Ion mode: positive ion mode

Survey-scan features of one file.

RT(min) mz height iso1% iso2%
4.54 727.247 5.2e1 - -
4.54 1212.750 4.7e1 - -
4.54 685.097 4.6e1 - -
4.54 1919.326 3.5e1 - -
4.55 433.722 1.7e2 - -
4.55 581.705 1.2e2 - -
4.55 1206.262 1.0e2 70 -
4.55 1285.228 1.0e2 61 47
4.55 602.155 9.7e1 - -
4.55 342.210 8.7e1 - -
4.55 1283.231 8.6e1 - -
4.55 1163.352 8.6e1 - -
4.55 434.880 7.6e1 - -
4.55 715.128 5.8e1 72 -
4.55 1504.334 5.4e1 - -
4.55 1504.846 4.7e1 - -
4.55 1211.759 3.8e1 - -
4.55 1851.364 3.7e1 - -
4.55 1252.257 3.5e1 - -
4.55 685.084 3.4e1 - -
4.56 528.062 1.7e2 37 -
4.56 533.053 1.2e2 - -
4.56 635.093 1.0e2 - -
4.56 707.056 8.9e1 - -
4.56 705.056 7.3e1 - -
4.56 585.183 6.3e1 - -
4.56 646.095 6.1e1 - -
4.56 701.056 4.9e1 - -
4.57 632.091 1.2e2 52 -
4.57 646.104 7.2e1 46 -
4.57 704.052 7.0e1 - -
4.57 706.054 6.4e1 - -
4.57 637.095 5.5e1 - -
4.57 669.110 5.2e1 - -
4.57 439.242 4.5e1 - -
4.57 721.136 3.8e1 - -
4.57 596.175 4.6e1 - -
4.57 628.087 4.1e1 - -
4.57 1339.143 3.9e1 79 96
4.59 468.250 1.5e2 - -
4.59 503.191 8.2e1 - -
4.61 1243.277 8.8e1 61 54
4.61 713.108 4.9e1 - -
4.62 631.160 5.8e1 - -
4.62 1099.211 4.5e1 - -
4.63 603.100 5.6e1 - -
4.63 558.074 5.2e1 - -
4.63 114.957 4.3e1 - -
4.64 783.305 8.4e1 - -
4.64 603.211 4.8e1 - -
4.65 308.091 1.1e2 - -
4.65 147.046 1.1e2 - -
4.65 231.978 3.5e1 - -
4.66 140.995 9.1e1 - -
4.66 322.992 7.2e1 - -
4.67 138.980 1.1e2 - -
4.68 137.966 6.4e1 - -
4.68 322.211 4.3e1 - -
4.69 306.095 1.7e2 - -
4.69 310.091 1.0e2 - -
4.69 292.081 1.0e2 - -
4.69 344.054 4.8e1 - -
4.69 305.088 9.4e1 - -
4.71 305.974 7.0e1 - -
4.71 350.997 4.6e1 - -
4.72 1155.298 3.8e1 - -
4.73 188.111 1.5e2 - -
4.73 595.172 3.9e1 - -
4.74 563.070 1.7e2 - -
4.74 325.108 7.2e1 - -
4.75 373.124 7.3e1 - -
4.75 458.121 4.9e1 - -
4.75 343.118 4.0e1 - -
4.75 179.070 4.0e1 - -
4.75 471.131 6.0e1 - -
4.75 182.964 5.6e1 - -
4.76 139.990 5.8e1 - -
4.76 130.968 4.5e1 - -
4.77 451.112 4.9e1 - -
4.78 147.936 7.0e1 - -
4.78 114.961 5.0e1 - -
4.78 178.990 4.5e1 - -
4.78 142.990 3.8e1 - -
4.79 541.184 1.5e2 32 -
4.79 338.983 8.2e1 - -
4.79 165.055 4.8e1 - -
4.80 147.933 6.3e1 - -
4.81 415.976 1.0e2 - -
4.81 512.211 8.7e1 - -
4.81 759.167 8.7e1 - -
4.81 356.122 6.2e1 - -
4.81 223.066 3.6e1 - -
4.82 904.161 1.1e2 84 -
4.82 719.100 7.1e1 - -
4.82 721.071 6.0e1 - -
4.82 688.261 5.5e1 - -
4.82 489.137 5.5e1 - -
4.82 357.011 4.2e1 - -
4.82 689.257 4.2e1 - -
4.82 187.981 4.1e1 - -
